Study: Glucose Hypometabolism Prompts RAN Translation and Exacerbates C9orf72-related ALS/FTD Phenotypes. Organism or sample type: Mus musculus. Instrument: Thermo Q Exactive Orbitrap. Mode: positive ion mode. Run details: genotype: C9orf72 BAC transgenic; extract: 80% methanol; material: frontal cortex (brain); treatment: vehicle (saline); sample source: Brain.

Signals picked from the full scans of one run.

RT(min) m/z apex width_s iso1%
2.18 652.409 4.8e4 13 -
2.18 696.434 4.5e4 12 -
2.18 445.788 4.4e4 22 -
2.18 379.247 4.1e4 14 -
2.18 206.153 3.9e4 14 -
2.18 689.907 3.6e4 8 -
2.18 187.180 3.0e4 95 -
2.18 279.092 2.7e4 7 -
2.18 740.461 2.6e4 8 -
2.20 564.357 8.6e4 14 30
2.20 289.140 6.7e4 9 -
2.20 309.237 6.0e4 10 -
2.20 240.180 3.6e4 17 -
2.20 185.114 3.6e4 179 -
2.20 271.151 2.9e4 12 -
2.20 87.044 2.7e4 56 -
2.20 162.076 2.1e4 13 -
2.22 325.221 3.1e5 12 15
2.22 208.169 6.8e4 16 -
2.22 296.169 5.4e4 9 -
2.22 208.154 4.6e4 12 -
2.22 186.148 3.3e4 54 -
2.22 115.075 3.1e4 17 -
2.22 196.169 2.9e4 25 -
2.22 284.169 2.5e4 7 -
2.24 304.283 3.7e5 17 20
2.24 342.247 2.1e5 13 17
2.24 347.203 1.5e5 13 16
2.24 520.331 1.2e5 13 29
2.24 191.127 6.2e4 8 -
2.24 270.190 5.5e4 7 -
2.24 200.164 3.4e4 43 -
2.24 173.164 3.2e4 23 -
2.24 299.161 3.1e4 11 -
2.24 232.145 2.8e4 14 -
2.24 229.190 2.5e4 7 -
2.24 286.237 2.2e4 7 -
2.27 476.305 1.6e5 15 25
2.27 216.195 1.1e5 12 -
2.27 194.153 7.0e4 18 -
2.27 240.143 5.4e4 8 -
2.27 198.185 4.1e4 25 -
2.27 236.164 4.0e4 17 -
2.27 237.169 2.9e4 11 -
2.27 190.122 2.6e4 33 -
2.29 180.101 1.4e5 12 -
2.29 302.268 6.3e4 22 -
2.29 191.142 6.2e4 16 -
2.29 168.138 3.8e4 32 -
2.29 226.179 3.6e4 19 -
2.29 217.154 3.2e4 11 -
2.29 188.106 3.1e4 27 -
2.29 196.133 2.9e4 31 -
2.29 228.159 2.6e4 39 -
2.29 218.153 2.2e4 16 -
2.29 274.273 2.2e4 21 -
2.31 432.279 2.6e5 12 21
2.31 146.117 2.1e5 11 -
2.31 209.138 9.6e4 9 -
2.31 226.164 8.7e4 9 -
2.31 180.138 6.8e4 15 -
2.31 246.152 6.0e4 11 -
2.31 268.174 5.9e4 11 -
2.31 210.148 2.8e4 24 -
2.33 194.084 1.0e5 11 -
2.33 181.169 9.3e4 16 -
2.33 214.144 2.9e4 131 -
2.33 192.138 2.4e4 25 -
2.33 123.099 2.1e4 34 -
2.35 210.169 3.1e5 11 8
2.35 215.125 2.0e5 8 -
2.35 164.073 1.2e5 9 -
2.35 166.122 7.5e4 24 -
2.35 195.185 7.0e4 16 -
2.35 167.154 4.3e4 16 -
2.35 223.153 4.1e4 17 -
2.35 176.106 3.6e4 12 -
2.35 216.066 3.0e4 8 -
2.35 550.341 2.6e4 8 -
2.35 170.153 2.4e4 50 -
2.38 187.122 6.2e4 16 -
2.38 115.123 2.2e4 181 -
2.40 267.179 1.5e5 11 -
2.40 182.153 1.3e5 15 -
2.40 154.122 4.7e4 36 -
2.40 182.117 3.3e4 32 -
2.40 165.136 2.2e4 15 -
2.42 284.206 1.2e5 11 -
2.42 289.161 7.9e4 11 -
2.42 203.138 6.1e4 12 -
2.42 327.200 5.3e4 9 -
2.42 212.164 5.0e4 19 -
2.42 219.112 4.4e4 11 -
2.42 506.315 3.4e4 12 -
2.42 167.117 2.9e4 72 -
2.42 299.219 2.3e4 22 -
2.44 156.138 1.3e5 17 -
2.44 225.195 4.6e4 41 -
2.44 258.278 3.8e4 33 -
2.44 184.169 3.6e4 37 -
2.44 153.102 3.4e4 50 -
2.44 211.143 2.4e4 46 -
2.44 163.139 2.0e4 13 -
2.47 462.289 5.4e4 12 -
2.47 153.138 3.5e4 24 -
2.47 305.156 2.9e4 9 -
2.47 321.147 2.8e4 7 -
2.47 326.197 2.5e4 7 -
2.47 173.107 2.4e4 13 -
2.47 81.045 2.4e4 5 -
2.49 283.174 1.6e5 9 13
2.49 370.257 1.3e5 11 21
2.49 298.215 8.8e4 32 -
2.49 344.278 7.6e4 18 23
2.49 162.091 4.2e4 13 -
2.49 179.127 2.5e4 20 -
2.49 335.220 2.3e4 9 -
2.49 148.075 1.9e4 8 -
2.51 246.242 4.3e4 19 -
2.51 180.068 3.0e4 5 -
2.51 262.237 2.3e4 11 -
2.53 196.096 7.4e4 11 -
2.53 418.263 5.8e4 12 -
2.53 199.107 3.4e4 16 -
2.53 211.180 3.2e4 27 -
2.53 189.123 2.7e4 9 -
2.53 294.205 2.3e4 20 -
2.56 139.123 6.1e4 28 -
2.56 186.112 4.0e4 20 -
2.56 200.237 2.6e4 19 -
2.56 226.089 2.5e4 7 -
2.56 272.130 2.1e4 9 -
2.58 261.130 1.1e5 8 -
2.58 152.106 9.8e4 23 -
2.58 320.293 6.2e4 31 -
2.58 198.148 4.6e4 24 -
2.58 184.133 3.6e4 44 -
2.58 209.201 2.7e4 26 -
2.58 238.164 2.7e4 11 -
2.60 374.237 4.6e4 12 -
2.60 164.107 4.0e4 20 -
2.60 174.148 3.4e4 18 -
2.60 307.281 2.4e4 27 -
2.60 321.165 2.1e4 152 -
2.62 234.205 4.2e4 11 -
2.65 331.204 1.9e5 12 15
2.65 272.221 2.4e4 34 -
2.65 408.160 2.1e4 8 -
2.69 306.278 1.0e5 26 -
2.69 316.247 3.6e4 16 -
2.71 133.085 5.6e4 7 -
2.71 106.065 4.3e4 13 -
2.71 338.234 3.2e4 12 -
2.71 177.112 3.2e4 9 -
2.71 256.155 2.9e4 5 -
2.71 248.221 2.7e4 14 -
2.71 233.078 2.5e4 7 -
2.71 272.184 2.3e4 28 -
2.71 328.247 2.2e4 15 -
2.71 248.236 2.1e4 20 -
2.74 218.211 1.4e5 15 13
2.74 137.107 4.3e4 71 -
2.74 204.105 4.2e4 8 -
2.74 185.128 2.8e4 20 -
2.74 330.211 2.5e4 8 -
2.74 253.174 2.3e4 5 -
2.74 322.184 2.3e4 8 -
2.74 168.076 1.9e4 71 -
2.76 178.089 2.7e5 7 8
2.76 183.112 6.9e4 12 -
2.76 246.221 5.7e4 24 -
2.76 336.288 4.8e4 30 -
2.76 258.205 2.7e4 34 -
2.76 272.294 2.6e4 36 -
2.78 125.107 1.6e5 24 -
2.78 279.136 8.4e4 11 -
2.78 149.074 5.2e4 11 -
2.78 234.221 4.4e4 24 -
2.78 236.142 3.3e4 5 -
2.78 301.118 2.9e4 8 -
2.78 168.101 2.8e4 39 -
2.78 166.053 2.5e4 5 -
2.80 172.096 6.2e4 11 -
2.80 317.188 6.0e4 11 -
2.80 156.101 5.6e4 28 -
2.80 244.034 4.2e4 7 -
2.80 170.117 4.2e4 43 -
2.80 314.231 2.5e4 12 -
2.80 302.231 1.9e4 8 -
2.83 183.149 5.9e4 15 -
2.83 133.076 5.9e4 12 -
2.83 377.315 5.7e4 22 26
2.83 296.134 4.0e4 11 -
2.83 226.216 4.0e4 30 -
2.83 186.221 3.1e4 23 -
2.83 150.091 2.9e4 175 -
2.83 212.200 2.7e4 62 -
2.83 175.107 2.4e4 8 -
2.85 228.137 3.0e5 11 16
2.85 110.060 8.7e4 11 -
2.85 144.101 6.9e4 56 -
2.85 279.169 5.6e4 9 -
2.85 139.086 5.3e4 46 -
2.85 168.113 4.9e4 20 -
2.85 189.073 4.6e4 5 -
2.85 173.128 3.5e4 18 -
2.85 290.247 3.2e4 27 -
2.85 169.075 2.0e4 11 -
2.87 305.152 1.0e5 7 -
2.87 227.174 4.5e4 11 -
2.87 376.189 4.3e4 7 -
2.87 182.081 3.1e4 12 -
2.87 360.273 3.1e4 9 -
2.89 244.190 2.7e5 5 13
2.89 183.076 2.2e5 8 -
2.89 134.081 1.5e5 9 -
2.89 278.247 1.4e5 20 21
2.89 226.179 1.3e5 7 -
2.89 245.185 9.4e4 7 -
2.89 288.216 9.1e4 8 -
2.89 200.200 7.1e4 18 -
2.89 266.173 6.3e4 16 -
2.89 302.242 6.2e4 5 -
2.89 252.158 5.6e4 7 -
2.89 172.205 5.2e4 15 -
2.89 262.215 4.1e4 22 -
2.89 232.205 4.1e4 19 -
2.89 248.200 3.8e4 20 -
2.89 247.096 3.7e4 185 -
2.89 300.216 3.6e4 9 -
2.89 208.132 3.2e4 52 -
2.89 246.206 2.7e4 24 -
2.89 306.242 2.7e4 28 -
2.89 174.112 2.6e4 58 -
2.89 167.154 2.3e4 14 -
2.89 181.133 2.3e4 22 -
2.89 337.236 2.2e4 8 -
2.89 388.268 2.2e4 9 -
2.89 358.257 2.1e4 9 -
2.92 308.257 2.1e5 24 24
2.92 111.091 1.6e5 9 -
2.92 165.102 1.2e5 9 -
2.92 220.205 1.2e5 20 17
2.92 169.133 1.2e5 8 -
2.92 323.108 1.0e5 5 -
2.92 164.073 9.0e4 5 -
2.92 120.080 8.7e4 19 -
2.92 112.075 8.3e4 16 -
2.92 322.273 4.6e4 26 -
2.92 342.237 4.3e4 9 -
2.92 154.086 4.1e4 75 -
2.92 267.126 3.5e4 11 -
2.92 202.143 3.2e4 27 -
2.92 335.220 3.1e4 9 -
2.92 150.058 2.8e4 8 -
2.92 231.124 2.6e4 9 -
2.92 496.311 2.5e4 7 -
2.92 265.153 2.5e4 5 -
2.92 214.216 2.0e4 47 -
2.94 230.174 7.0e4 9 -
2.94 294.242 5.0e4 48 -
2.94 332.242 3.6e4 7 -
2.94 274.200 3.5e4 8 -
2.94 353.231 3.1e4 8 -
2.94 168.945 2.8e4 67 -
2.94 206.139 2.3e4 14 -
2.96 248.163 6.6e4 11 -
2.96 234.184 3.4e4 27 -
2.96 209.110 2.0e4 30 -
2.96 85.076 1.9e4 26 -
2.96 533.322 1.9e4 8 -
3.01 218.190 2.5e4 39 -
3.03 144.927 6.3e4 134 -
3.03 176.139 2.4e4 24 -
3.03 238.143 2.1e4 31 -
3.05 250.215 3.5e5 36 18
3.05 155.117 2.6e5 31 10
3.07 152.081 2.7e4 160 -
3.07 163.125 2.2e4 42 -
3.07 126.074 2.0e4 146 -
3.10 161.070 2.1e4 158 -
3.12 163.139 2.0e4 13 -
3.19 133.105 4.2e4 184 -
3.19 75.100 2.1e4 155 -
3.25 298.096 3.5e5 31 13
3.25 206.190 2.4e5 36 17
3.25 260.185 1.1e5 52 16
3.25 160.042 3.2e4 14 -
3.27 123.049 1.6e5 11 -
3.27 145.097 4.4e4 28 -
3.27 127.061 2.2e4 63 -
3.27 202.107 2.1e4 90 -
3.29 126.102 2.1e4 82 -
3.29 685.200 1.9e4 119 -
3.31 184.060 2.3e5 20 -
3.33 147.055 2.3e4 63 -
3.33 163.127 2.1e4 9 -
3.36 123.050 3.3e5 7 -
3.36 120.065 1.2e5 11 -
3.36 131.118 3.4e4 44 -
3.38 153.065 3.9e5 6 -
3.38 199.990 2.8e4 15 -
3.38 180.044 2.6e4 59 -
3.38 271.165 2.1e4 62 -
3.38 128.045 1.9e4 81 -
3.40 234.161 3.6e4 30 -
3.40 211.118 3.0e4 29 -
3.40 79.021 2.8e4 19 -
3.40 213.159 2.7e4 173 -
3.40 89.071 2.2e4 163 -
3.40 185.063 2.1e4 16 -
3.42 166.049 3.1e4 16 -
3.42 118.065 2.1e4 52 -
3.44 219.173 2.0e5 47 21
3.44 120.065 1.2e5 6 -
3.44 158.081 2.5e4 154 -
3.46 97.076 2.2e5 21 7
3.46 220.169 6.7e4 35 -
3.46 98.060 3.0e4 30 -
3.46 187.107 2.4e4 76 -
3.46 143.126 2.2e4 78 -
3.46 680.477 2.0e4 147 -
3.48 167.092 3.8e4 7 -
3.48 537.164 2.3e4 159 -
3.50 123.060 3.8e5 16 14
3.50 144.065 1.2e5 26 -
3.50 123.062 9.9e4 16 -
3.50 79.041 5.7e4 19 -
3.50 231.169 3.0e4 52 -
3.50 369.143 2.9e4 15 -
3.50 106.049 2.2e4 164 -
3.50 105.074 2.2e4 43 -
3.50 163.125 2.0e4 43 -
3.52 119.060 1.6e5 16 -
3.52 281.229 3.4e4 37 -
3.52 393.296 3.3e4 28 -
3.52 278.210 3.1e4 52 -
3.52 420.330 2.9e4 47 -
3.52 145.985 2.6e4 86 -
3.52 112.039 2.6e4 88 -
3.52 444.893 2.5e4 68 -
3.52 134.044 2.0e4 160 -
3.54 192.174 8.8e4 29 17
3.54 123.064 6.0e4 14 -
3.54 230.247 3.2e4 40 -
3.54 115.050 2.7e4 35 -
3.54 138.066 2.6e4 172 -
3.54 140.143 2.5e4 34 -
3.54 241.203 2.2e4 43 -
3.56 216.160 3.9e4 135 -
3.56 208.127 3.4e4 172 -
3.56 198.127 3.1e4 174 -
3.59 154.049 2.0e5 18 -
3.59 280.226 1.7e5 49 -
3.59 167.092 1.4e5 6 -
3.59 185.091 4.1e4 29 -
3.61 96.044 3.3e5 6 -
3.61 177.065 1.7e5 17 10
3.61 144.174 6.5e4 24 -
3.61 287.060 2.5e4 15 -
3.63 202.179 1.8e5 29 13
3.63 236.200 1.0e5 37 -
3.63 175.047 8.7e4 18 -
3.63 160.096 3.3e4 28 -
3.63 328.222 2.4e4 41 -
3.63 234.169 2.4e4 175 -
3.63 108.044 2.2e4 34 -
3.65 150.058 2.1e5 18 13
3.65 136.039 3.9e4 19 -
3.65 150.127 3.5e4 24 -
3.65 162.112 3.1e4 23 -
3.65 158.190 3.0e4 52 -
3.65 163.125 2.0e4 37 -
3.65 156.065 1.9e4 86 -
3.69 143.117 4.1e4 30 -
3.69 206.153 4.0e4 29 -
3.69 132.065 2.6e4 164 -
3.69 208.111 2.2e4 13 -
3.72 167.092 2.2e5 16 8
3.72 150.077 5.5e4 18 -
3.72 208.990 3.0e4 95 -
3.72 224.127 2.9e4 32 -
3.74 169.057 3.7e4 15 -
3.74 188.164 2.6e4 25 -
3.74 264.195 2.3e4 55 -
3.76 147.076 2.2e5 19 6
3.76 170.092 1.4e5 27 -
3.78 127.086 2.2e5 21 7
3.78 169.096 4.2e4 120 -
3.78 199.107 2.2e4 90 -
3.81 178.158 8.5e4 31 -
3.81 154.097 3.6e4 23 -
3.85 141.102 1.5e5 31 9
3.85 163.139 2.0e4 35 -
3.87 148.096 1.7e5 30 -
3.87 188.091 2.2e4 34 -
3.90 126.127 3.1e5 32 10
3.90 193.108 3.0e4 23 -
3.92 134.060 2.6e4 152 -
3.92 184.096 2.0e4 30 -
